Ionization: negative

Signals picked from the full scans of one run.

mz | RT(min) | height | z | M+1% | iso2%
895.248 | 1.94 | 1.1e1 | - | - | -
148.903 | 1.97 | 1.2e1 | - | - | -
216.825 | 1.97 | 7.1e0 | - | - | -
143.895 | 1.99 | 1.5e1 | - | - | -
187.940 | 1.99 | 8.1e0 | - | - | -
115.922 | 1.99 | 6.1e0 | - | - | -
240.872 | 2.01 | 8.8e0 | - | - | -
240.866 | 2.02 | 7.1e0 | - | - | -
184.891 | 2.04 | 1.6e1 | - | - | -
635.645 | 2.04 | 5.1e0 | - | - | -
235.817 | 2.06 | 5.1e0 | - | - | -
310.779 | 2.08 | 1.1e1 | - | - | -
447.801 | 2.08 | 6.1e0 | - | - | -
220.827 | 2.09 | 1.0e1 | - | - | -
142.900 | 2.11 | 1.2e1 | - | - | -
145.897 | 2.11 | 8.1e0 | - | - | -
394.823 | 2.13 | 8.1e0 | - | - | -
565.054 | 2.13 | 5.1e0 | - | - | -
364.737 | 2.18 | 6.1e0 | - | - | -
140.900 | 2.19 | 1.3e1 | - | - | -
187.891 | 2.19 | 1.1e1 | - | - | -
392.836 | 2.21 | 9.7e0 | - | - | -
240.871 | 2.23 | 1.5e1 | - | - | -
102.933 | 2.26 | 1.0e1 | - | - | -
190.889 | 2.30 | 1.5e1 | - | - | -
307.786 | 2.30 | 1.4e1 | - | - | -
214.836 | 2.30 | 4.1e0 | - | - | -
145.904 | 2.31 | 1.1e1 | - | - | -
218.827 | 2.31 | 7.1e0 | - | - | -
188.890 | 2.33 | 8.1e0 | - | - | -
316.867 | 2.33 | 8.1e0 | - | - | -
183.012 | 2.33 | 7.1e0 | - | - | -
306.790 | 2.35 | 1.5e1 | - | - | -
242.872 | 2.35 | 5.1e0 | - | - | -
148.902 | 2.38 | 1.3e1 | - | - | -
145.894 | 2.38 | 1.0e1 | - | - | -
447.803 | 2.38 | 5.1e0 | - | - | -
104.931 | 2.38 | 3.0e0 | - | - | -
270.866 | 2.40 | 6.1e0 | - | - | -
300.794 | 2.43 | 1.1e1 | - | - | -
187.893 | 2.43 | 4.1e0 | - | - | -
437.036 | 2.45 | 1.2e1 | - | - | -
316.871 | 2.47 | 9.1e0 | - | - | -
366.741 | 2.47 | 8.1e0 | - | - | -
320.759 | 2.47 | 5.1e0 | - | - | -
102.943 | 2.48 | 1.2e1 | - | - | -
238.864 | 2.48 | 7.1e0 | - | - | -
188.887 | 2.52 | 1.2e1 | - | - | -
260.824 | 2.53 | 5.1e0 | - | - | -
140.897 | 2.55 | 1.4e1 | - | - | -
429.807 | 2.57 | 8.1e0 | - | - | -
684.584 | 2.60 | 4.1e0 | - | - | -
104.930 | 2.62 | 5.1e0 | - | - | -
408.044 | 2.64 | 1.3e1 | - | - | -
363.719 | 2.64 | 5.1e0 | - | - | -
420.794 | 2.65 | 4.1e0 | - | - | -
116.930 | 2.67 | 1.1e1 | - | - | -
389.840 | 2.67 | 4.1e0 | - | - | -
344.849 | 2.69 | 1.6e1 | - | - | -
298.796 | 2.69 | 8.8e0 | - | - | -
626.647 | 2.69 | 3.7e0 | - | - | -
140.903 | 2.70 | 1.4e1 | - | - | -
102.935 | 2.70 | 1.3e1 | - | - | -
146.938 | 2.70 | 1.1e1 | - | - | -
103.922 | 2.70 | 4.1e0 | - | - | -
214.832 | 2.72 | 1.6e1 | - | - | -
308.780 | 2.77 | 1.4e1 | - | - | -
340.861 | 2.77 | 8.1e0 | - | - | -
187.888 | 2.84 | 1.0e1 | - | - | -
140.899 | 2.86 | 1.4e1 | - | - | -
316.767 | 2.86 | 6.1e0 | - | - | -
237.870 | 2.87 | 8.2e0 | - | - | -
300.798 | 2.89 | 1.7e1 | - | - | -
532.747 | 2.89 | 1.1e1 | - | - | -
238.868 | 2.91 | 6.1e0 | - | - | -
308.782 | 2.94 | 1.5e1 | - | - | -
451.686 | 2.94 | 5.1e0 | - | - | -
148.900 | 2.96 | 1.2e1 | - | - | -
214.830 | 2.96 | 6.1e0 | - | - | -
237.876 | 2.98 | 7.1e0 | - | - | -
145.898 | 2.99 | 1.5e1 | - | - | -
390.825 | 3.01 | 1.0e1 | - | - | -
115.921 | 3.01 | 7.1e0 | - | - | -
247.941 | 3.06 | 1.3e1 | - | - | -
188.885 | 3.06 | 6.1e0 | - | - | -
450.036 | 3.10 | 1.5e1 | - | - | -
568.961 | 3.10 | 1.2e1 | - | - | -
102.939 | 3.15 | 1.0e1 | - | - | -
187.889 | 3.15 | 8.1e0 | - | - | -
308.877 | 3.18 | 9.1e0 | - | - | -
115.920 | 3.20 | 5.1e0 | - | - | -
310.786 | 3.23 | 1.4e1 | - | - | -
270.860 | 3.23 | 1.2e1 | - | - | -
239.873 | 3.23 | 7.1e0 | - | - | -
218.829 | 3.23 | 7.1e0 | - | - | -
303.792 | 3.25 | 1.4e1 | - | - | -
184.891 | 3.25 | 1.1e1 | - | - | -
216.831 | 3.25 | 6.1e0 | - | - | -
154.946 | 3.27 | 5.1e0 | - | - | -
148.900 | 3.42 | 1.4e1 | - | - | -
532.720 | 3.47 | 1.2e1 | - | - | -
142.895 | 3.49 | 1.5e1 | - | - | -
298.787 | 3.49 | 1.2e1 | - | - | -
140.899 | 3.50 | 1.8e1 | - | - | -
188.888 | 3.50 | 7.1e0 | - | - | -
401.804 | 3.54 | 1.1e1 | - | - | -
112.984 | 3.54 | 4.1e0 | - | - | -
220.826 | 3.55 | 1.5e1 | - | - | -
190.887 | 3.55 | 1.2e1 | - | - | -
242.868 | 3.55 | 6.1e0 | - | - | -
187.891 | 3.59 | 1.2e1 | - | - | -
390.801 | 3.59 | 6.1e0 | - | - | -
103.922 | 3.61 | 5.1e0 | - | - | -
393.835 | 3.62 | 1.1e1 | - | - | -
542.737 | 3.64 | 6.1e0 | - | - | -
102.941 | 3.66 | 1.3e1 | - | - | -
305.782 | 3.67 | 1.6e1 | - | - | -
240.871 | 3.67 | 1.3e1 | - | - | -
298.793 | 3.83 | 9.1e0 | - | - | -
184.889 | 3.89 | 1.1e1 | - | - | -
115.922 | 3.93 | 9.1e0 | - | - | -
190.890 | 3.98 | 1.4e1 | - | - | -
301.789 | 3.98 | 1.4e1 | - | - | -
305.789 | 3.98 | 1.3e1 | - | - | -
401.814 | 3.98 | 8.5e0 | - | - | -
340.867 | 3.98 | 7.4e0 | - | - | -
217.829 | 4.00 | 7.4e0 | - | - | -
303.785 | 4.01 | 1.4e1 | - | - | -
306.790 | 4.05 | 1.5e1 | - | - | -
140.898 | 4.06 | 1.6e1 | - | - | -
218.828 | 4.06 | 1.0e1 | - | - | -
188.887 | 4.06 | 7.1e0 | - | - | -
187.886 | 4.10 | 9.1e0 | - | - | -
701.111 | 4.23 | 1.4e1 | - | - | -
761.017 | 4.25 | 1.1e1 | - | - | -
190.885 | 4.30 | 1.1e1 | - | - | -
247.938 | 4.30 | 1.1e1 | - | - | -
270.870 | 4.30 | 1.1e1 | - | - | -
146.939 | 4.30 | 1.0e1 | - | - | -
183.013 | 4.30 | 5.1e0 | - | - | -
188.887 | 4.35 | 1.3e1 | - | - | -
747.258 | 4.35 | 1.0e1 | - | - | -
145.900 | 4.37 | 1.4e1 | - | - | -
184.890 | 4.37 | 9.1e0 | - | - | -
261.825 | 4.37 | 6.0e0 | - | - | -
148.901 | 4.39 | 1.5e1 | - | - | -
102.935 | 4.39 | 1.3e1 | - | - | -
299.785 | 4.42 | 9.1e0 | - | - | -
187.893 | 4.46 | 9.1e0 | - | - | -
310.787 | 4.46 | 8.1e0 | - | - | -
677.135 | 4.46 | 7.1e0 | - | - | -
259.827 | 4.46 | 7.1e0 | - | - | -
186.885 | 4.49 | 8.1e0 | - | - | -
103.921 | 4.52 | 5.1e0 | - | - | -
841.942 | 4.59 | 1.5e1 | - | - | -
190.889 | 4.68 | 1.6e1 | - | - | -
115.921 | 4.68 | 1.1e1 | - | - | -
300.790 | 4.69 | 1.2e1 | - | - | -
184.894 | 4.69 | 7.9e0 | - | - | -
187.889 | 4.71 | 1.3e1 | - | - | -
192.886 | 4.71 | 8.1e0 | - | - | -
145.899 | 4.73 | 1.6e1 | - | - | -
100.933 | 4.73 | 6.1e0 | - | - | -
432.667 | 4.73 | 5.1e0 | - | - | -
146.935 | 4.74 | 1.0e1 | - | - | -
401.815 | 4.76 | 1.1e1 | - | - | -
720.042 | 4.91 | 1.6e1 | - | - | -
115.920 | 4.95 | 1.5e1 | - | - | -
593.138 | 5.03 | 1.3e1 | - | - | -
217.834 | 5.03 | 8.3e0 | - | - | -
146.936 | 5.05 | 1.0e1 | - | - | -
611.124 | 5.08 | 9.1e0 | - | - | -
807.295 | 5.08 | 5.1e0 | - | - | -
415.195 | 5.10 | 1.5e1 | - | - | -
316.868 | 5.10 | 7.1e0 | - | - | -
100.934 | 5.10 | 5.3e0 | - | - | -
535.315 | 5.12 | 1.5e1 | - | - | -
183.015 | 5.12 | 8.1e0 | - | - | -
178.846 | 5.12 | 4.5e0 | - | - | -
174.862 | 5.14 | 6.1e0 | - | - | -
220.832 | 5.15 | 1.0e1 | - | - | -
308.784 | 5.17 | 1.7e1 | - | - | -
103.922 | 5.17 | 5.1e0 | - | - | -
192.892 | 5.19 | 1.1e1 | - | - | -
344.852 | 5.20 | 1.4e1 | - | - | -
308.793 | 5.22 | 1.5e1 | - | - | -
537.332 | 5.22 | 1.2e1 | - | - | -
119.050 | 5.22 | 1.0e1 | - | - | -
260.814 | 5.24 | 6.1e0 | - | - | -
987.338 | 5.24 | 4.1e0 | - | - | -
148.902 | 5.29 | 1.6e1 | - | - | -
471.220 | 5.31 | 1.4e1 | - | - | -
306.786 | 5.32 | 1.8e1 | - | - | -
264.819 | 5.36 | 5.4e0 | - | - | -
300.798 | 5.37 | 1.4e1 | - | - | -
188.886 | 5.37 | 1.2e1 | - | - | -
184.892 | 5.39 | 1.0e1 | - | - | -
427.197 | 5.39 | 9.1e0 | - | - | -
237.870 | 5.39 | 8.7e0 | - | - | -
103.922 | 5.44 | 5.1e0 | - | - | -
145.899 | 5.46 | 1.7e1 | - | - | -
344.869 | 5.46 | 1.7e1 | - | - | -
190.887 | 5.46 | 1.7e1 | - | - | -
102.942 | 5.46 | 1.6e1 | - | - | -
301.793 | 5.48 | 9.5e0 | - | - | -
401.807 | 5.48 | 9.1e0 | - | - | -
115.922 | 5.51 | 1.7e1 | - | - | -
186.889 | 5.51 | 8.1e0 | - | - | -
187.894 | 5.53 | 9.1e0 | - | - | -
100.934 | 5.53 | 8.9e0 | - | - | -
222.823 | 5.53 | 8.1e0 | - | - | -
187.886 | 5.54 | 1.3e1 | - | - | -
340.856 | 5.61 | 1.5e1 | - | - | -
240.868 | 5.61 | 1.4e1 | - | - | -
260.829 | 5.63 | 7.8e0 | - | - | -
190.886 | 5.71 | 1.5e1 | - | - | -
301.787 | 5.71 | 1.2e1 | - | - | -
299.788 | 5.71 | 1.0e1 | - | - | -
189.896 | 5.73 | 6.1e0 | - | - | -
148.905 | 5.75 | 1.6e1 | - | - | -
316.875 | 5.78 | 9.1e0 | - | - | -
298.787 | 5.80 | 1.0e1 | - | - | -
577.316 | 5.82 | 9.2e0 | - | - | -
300.795 | 5.92 | 1.5e1 | - | - | -
220.828 | 5.92 | 1.3e1 | - | - | -
340.859 | 5.92 | 1.3e1 | - | - | -
189.888 | 5.92 | 9.1e0 | - | - | -
305.786 | 5.93 | 1.6e1 | - | - | -
429.802 | 5.93 | 1.1e1 | - | - | -
565.332 | 5.95 | 9.1e0 | - | - | -
494.403 | 6.00 | 6.3e0 | - | - | -
222.826 | 6.04 | 6.1e0 | - | - | -
103.920 | 6.05 | 8.1e0 | - | - | -
342.843 | 6.07 | 1.3e1 | - | - | -
270.868 | 6.09 | 1.4e1 | - | - | -
316.870 | 6.09 | 8.1e0 | - | - | -
542.737 | 6.09 | 5.1e0 | - | - | -
303.778 | 6.10 | 1.2e1 | - | - | -
234.869 | 6.10 | 9.1e0 | - | - | -
102.932 | 6.10 | 8.1e0 | - | - | -
247.940 | 6.12 | 9.4e0 | - | - | -
184.894 | 6.12 | 9.1e0 | - | - | -
188.886 | 6.14 | 1.2e1 | - | - | -
615.305 | 6.14 | 7.1e0 | - | - | -
187.889 | 6.16 | 1.2e1 | - | - | -
189.890 | 6.17 | 8.1e0 | - | - | -
187.885 | 6.19 | 1.3e1 | - | - | -
240.872 | 6.21 | 1.1e1 | - | - | -
222.825 | 6.24 | 1.1e1 | - | - | -
102.950 | 6.26 | 1.3e1 | - | - | -
117.929 | 6.26 | 1.1e1 | - | - | -
142.900 | 6.27 | 1.6e1 | - | - | -
174.864 | 6.27 | 9.2e0 | - | - | -
305.856 | 6.27 | 8.1e0 | - | - | -
219.833 | 6.29 | 9.1e0 | - | - | -
146.938 | 6.33 | 1.6e1 | - | - | -
564.358 | 6.33 | 3.0e0 | - | - | -
301.783 | 6.34 | 1.0e1 | - | - | -
563.340 | 6.34 | 1.0e1 | - | - | -
259.824 | 6.36 | 9.1e0 | - | - | -
100.934 | 6.38 | 1.1e1 | - | - | -
177.864 | 6.39 | 4.1e0 | - | - | -
187.885 | 6.41 | 1.2e1 | - | - | -
174.870 | 6.41 | 1.2e1 | - | - | -
117.925 | 6.44 | 9.1e0 | - | - | -
103.921 | 6.44 | 6.1e0 | - | - | -
246.939 | 6.48 | 1.6e1 | - | - | -
183.012 | 6.48 | 8.1e0 | - | - | -
188.882 | 6.50 | 1.1e1 | - | - | -
300.798 | 6.50 | 1.1e1 | - | - | -
303.784 | 6.51 | 1.2e1 | - | - | -
190.930 | 6.51 | 1.0e1 | - | - | -
505.171 | 6.51 | 6.1e0 | - | - | -
341.798 | 6.51 | 5.1e0 | - | - | -
188.887 | 6.53 | 8.1e0 | - | - | -
184.891 | 6.55 | 1.2e1 | - | - | -
102.944 | 6.55 | 1.1e1 | - | - | -
606.357 | 6.55 | 5.1e0 | - | - | -
112.985 | 6.56 | 6.1e0 | - | - | -
453.225 | 6.60 | 6.1e0 | - | - | -
310.785 | 6.61 | 1.1e1 | - | - | -
305.860 | 6.61 | 9.1e0 | - | - | -
438.694 | 6.61 | 5.1e0 | - | - | -
429.807 | 6.63 | 1.3e1 | - | - | -
401.800 | 6.63 | 1.3e1 | - | - | -
179.863 | 6.63 | 3.0e0 | - | - | -
270.866 | 6.65 | 1.3e1 | - | - | -
186.889 | 6.65 | 6.1e0 | - | - | -
839.400 | 6.65 | 5.1e0 | - | - | -
263.824 | 6.67 | 4.1e0 | - | - | -
146.933 | 6.68 | 1.4e1 | - | - | -
307.791 | 6.68 | 1.3e1 | - | - | -
148.899 | 6.70 | 1.6e1 | - | - | -
342.858 | 6.70 | 1.0e1 | - | - | -
100.929 | 6.70 | 1.0e1 | - | - | -
219.830 | 6.72 | 1.3e1 | - | - | -
154.945 | 6.72 | 7.1e0 | - | - | -
257.830 | 6.72 | 5.1e0 | - | - | -
338.782 | 6.72 | 4.5e0 | - | - | -
236.863 | 6.72 | 4.1e0 | - | - | -
145.900 | 6.73 | 1.2e1 | - | - | -
184.886 | 6.73 | 9.1e0 | - | - | -
296.794 | 6.73 | 6.1e0 | - | - | -
457.785 | 6.80 | 9.8e0 | - | - | -
363.719 | 6.80 | 5.1e0 | - | - | -
344.864 | 6.82 | 1.4e1 | - | - | -
305.795 | 6.82 | 1.3e1 | - | - | -
320.753 | 6.84 | 8.1e0 | - | - | -
142.901 | 6.85 | 1.3e1 | - | - | -
103.917 | 6.85 | 5.1e0 | - | - | -
250.942 | 6.87 | 1.7e1 | - | - | -
102.944 | 6.89 | 1.4e1 | - | - | -
318.753 | 6.89 | 9.4e0 | - | - | -
797.127 | 6.89 | 6.1e0 | - | - | -
401.803 | 6.90 | 1.0e1 | - | - | -
216.825 | 6.90 | 9.0e0 | - | - | -
410.807 | 6.90 | 3.0e0 | - | - | -
187.892 | 6.92 | 9.1e0 | - | - | -
147.897 | 6.92 | 3.0e0 | - | - | -
490.765 | 6.94 | 7.1e0 | - | - | -
104.929 | 6.94 | 6.1e0 | - | - | -
113.925 | 6.94 | 3.0e0 | - | - | -
189.888 | 6.96 | 1.0e1 | - | - | -
542.734 | 6.96 | 7.0e0 | - | - | -
102.931 | 6.99 | 9.7e0 | - | - | -
496.727 | 6.99 | 8.1e0 | - | - | -
186.891 | 6.99 | 7.1e0 | - | - | -
190.886 | 7.04 | 1.3e1 | - | - | -
344.863 | 7.04 | 9.8e0 | - | - | -
298.798 | 7.04 | 9.1e0 | - | - | -
187.887 | 7.04 | 9.1e0 | - | - | -
530.685 | 7.04 | 7.1e0 | - | - | -
246.941 | 7.06 | 1.6e1 | - | - | -
174.868 | 7.06 | 1.4e1 | - | - | -
240.872 | 7.07 | 1.1e1 | - | - | -
114.932 | 7.07 | 6.6e0 | - | - | -
316.867 | 7.07 | 6.1e0 | - | - | -
430.801 | 7.07 | 4.5e0 | - | - | -
218.829 | 7.09 | 1.1e1 | - | - | -
192.890 | 7.09 | 5.2e0 | - | - | -
100.934 | 7.13 | 1.2e1 | - | - | -
301.786 | 7.16 | 9.1e0 | - | - | -
216.834 | 7.18 | 8.1e0 | - | - | -
613.279 | 7.18 | 5.1e0 | - | - | -
142.898 | 7.19 | 1.1e1 | - | - | -
117.929 | 7.21 | 1.1e1 | - | - | -
747.353 | 7.21 | 4.1e0 | - | - | -
102.936 | 7.23 | 1.7e1 | - | - | -
429.816 | 7.23 | 1.1e1 | - | - | -
247.942 | 7.23 | 1.0e1 | - | - | -
418.794 | 7.24 | 7.2e0 | - | - | -
134.896 | 7.24 | 4.1e0 | - | - | -
100.933 | 7.28 | 1.5e1 | - | - | -
401.816 | 7.28 | 1.0e1 | - | - | -
189.889 | 7.28 | 1.0e1 | - | - | -
412.755 | 7.30 | 5.1e0 | - | - | -
188.887 | 7.31 | 1.0e1 | - | - | -
612.648 | 7.31 | 3.0e0 | - | - | -
308.791 | 7.33 | 1.5e1 | - | - | -
340.854 | 7.33 | 9.1e0 | - | - | -
245.817 | 7.33 | 6.2e0 | - | - | -
305.789 | 7.35 | 1.6e1 | - | - | -
300.796 | 7.35 | 1.4e1 | - | - | -
242.173 | 7.35 | 1.4e1 | - | - | -
248.938 | 7.36 | 1.7e1 | - | - | -
320.760 | 7.36 | 1.2e1 | - | - | -
377.758 | 7.36 | 4.1e0 | - | - | -
242.859 | 7.38 | 6.1e0 | - | - | -
102.944 | 7.40 | 1.6e1 | - | - | -
457.786 | 7.41 | 7.1e0 | - | - | -
114.935 | 7.41 | 4.1e0 | - | - | -
312.788 | 7.43 | 7.1e0 | - | - | -
234.871 | 7.43 | 5.7e0 | - | - | -
619.274 | 7.45 | 1.3e1 | - | - | -
256.832 | 7.45 | 7.1e0 | - | - | -
186.892 | 7.45 | 6.1e0 | - | - | -
214.828 | 7.48 | 5.1e0 | - | - | -
390.792 | 7.50 | 5.1e0 | - | - | -
306.784 | 7.53 | 1.7e1 | - | - | -
295.808 | 7.53 | 7.1e0 | - | - | -
146.938 | 7.55 | 1.5e1 | - | - | -
305.787 | 7.55 | 1.5e1 | - | - | -
184.885 | 7.55 | 6.1e0 | - | - | -
316.748 | 7.55 | 4.1e0 | - | - | -
154.948 | 7.57 | 6.1e0 | - | - | -
270.856 | 7.58 | 1.3e1 | - | - | -
262.815 | 7.60 | 9.1e0 | - | - | -
192.887 | 7.60 | 9.1e0 | - | - | -
117.928 | 7.62 | 1.2e1 | - | - | -
190.884 | 7.62 | 9.8e0 | - | - | -
919.339 | 7.62 | 5.1e0 | - | - | -
248.939 | 7.64 | 1.4e1 | - | - | -
101.927 | 7.64 | 6.1e0 | - | - | -
136.894 | 7.64 | 4.1e0 | - | - | -
187.136 | 7.65 | 7.1e0 | - | - | -
184.891 | 7.67 | 1.1e1 | - | - | -
274.865 | 7.67 | 5.1e0 | - | - | -
256.831 | 7.69 | 1.0e1 | - | - | -
187.946 | 7.69 | 5.1e0 | - | - | -
304.790 | 7.70 | 1.7e1 | - | - | -
